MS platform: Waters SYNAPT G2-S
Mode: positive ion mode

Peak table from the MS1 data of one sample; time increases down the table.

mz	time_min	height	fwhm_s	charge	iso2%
237.110	2.86	5.7e2	77	-	-
314.195	2.86	4.9e2	44	-	-
280.096	2.94	4.1e2	32	-	-
223.205	2.94	4.0e2	85	-	-
219.173	3.00	7.1e2	28	-	-
201.164	3.00	5.6e2	53	-	-
421.109	3.00	5.2e2	48	-	-
455.193	3.00	4.3e2	25	-	-
349.038	3.00	3.7e2	20	-	-
265.143	3.08	1.1e3	53	-	-
405.113	3.08	1.0e3	28	-	-
313.077	3.08	9.7e2	32	-	-
235.132	3.08	9.5e2	54	-	-
143.085	3.08	7.0e2	32	-	-
209.078	3.08	6.4e2	45	-	-
307.151	3.08	5.9e2	100	-	-
411.164	3.14	7.9e2	57	-	-
159.081	3.14	5.0e2	43	-	-
325.126	3.14	4.1e2	40	-	-
153.066	3.22	5.0e2	32	-	-
130.967	3.22	4.6e2	80	-	-
102.014	3.22	2.9e2	24	-	-
187.111	3.28	1.1e3	37	-	-
173.132	3.28	9.2e2	74	-	-
267.159	3.28	4.9e2	32	-	-
203.143	3.28	4.4e2	85	-	-
337.161	3.34	1.1e3	33	-	-
293.171	3.34	8.0e2	37	-	-
301.141	3.34	6.2e2	45	-	-
455.186	3.34	6.0e2	28	-	-
136.932	3.34	4.8e2	40	-	-
261.147	3.34	3.5e2	43	-	-
214.985	3.34	2.7e2	48	-	-
122.028	3.42	9.3e2	20	-	-
140.069	3.42	8.9e2	41	-	-
164.038	3.42	8.8e2	37	-	-
217.104	3.42	8.2e2	102	-	-
179.065	3.42	5.8e2	48	-	-
182.058	3.42	3.5e2	52	-	-
282.220	3.42	3.2e2	60	-	-
463.232	3.47	1.1e3	25	-	-
125.096	3.47	1.1e3	20	-	-
371.167	3.47	9.8e2	43	-	-
158.961	3.47	6.0e2	80	-	-
231.060	3.47	6.0e2	17	-	-
309.164	3.47	5.0e2	28	-	-
125.060	3.47	4.4e2	45	-	-
245.153	3.47	2.9e2	53	-	-
141.984	3.55	5.7e2	73	-	-
297.129	3.55	4.8e2	23	-	-
192.948	3.55	3.3e2	72	-	-
117.959	3.61	3.7e2	63	-	-
313.072	3.69	6.4e2	25	-	-
208.943	3.69	4.8e2	68	-	-
199.021	3.75	1.0e3	20	-	-
190.933	3.75	9.4e2	56	-	-
231.101	3.75	9.1e2	28	-	-
223.131	3.75	6.8e2	37	-	-
505.130	3.75	6.5e2	40	-	-
299.161	3.75	6.3e2	73	-	-
209.928	3.75	3.6e2	56	-	-
229.082	3.81	9.7e2	28	-	-
263.088	3.81	7.8e2	52	-	-
455.188	3.81	6.9e2	56	-	-
298.050	3.81	6.5e2	28	-	-
147.044	3.81	5.3e2	20	-	-
246.080	3.81	4.0e2	33	-	-
268.909	3.81	4.0e2	32	-	-
179.916	3.81	2.4e2	32	-	-
225.111	3.89	1.1e3	28	-	-
117.935	3.89	6.1e2	81	-	-
413.216	3.89	5.6e2	28	-	-
181.932	3.89	5.1e2	60	-	-
221.153	3.89	4.6e2	48	-	-
101.940	3.89	4.0e2	72	-	-
195.138	3.89	3.9e2	60	-	-
143.960	3.89	2.6e2	48	-	-
125.070	3.89	1.6e2	23	-	-
405.115	3.94	9.2e2	33	-	-
372.144	3.94	8.3e2	28	-	-
109.065	3.94	5.8e2	32	-	-
218.927	3.94	5.2e2	68	-	-
209.189	3.94	5.1e2	108	-	-
191.940	3.94	4.7e2	76	-	-
124.956	3.94	4.2e2	52	-	-
399.160	4.02	7.7e2	36	-	-
247.094	4.02	7.0e2	20	-	-
209.939	4.02	6.5e2	40	-	-
151.922	4.02	5.9e2	32	-	-
167.916	4.02	3.0e2	63	-	-
125.986	4.08	1.0e3	93	-	-
115.965	4.08	9.7e2	43	-	-
142.966	4.08	9.2e2	100	-	-
219.136	4.08	7.0e2	16	-	-
236.938	4.08	5.8e2	68	-	-
245.117	4.08	3.8e2	60	-	-
110.009	4.08	3.6e2	68	-	-
281.069	4.08	3.1e2	23	-	-
130.978	4.08	2.9e2	43	-	-
195.100	4.16	8.6e2	16	-	-
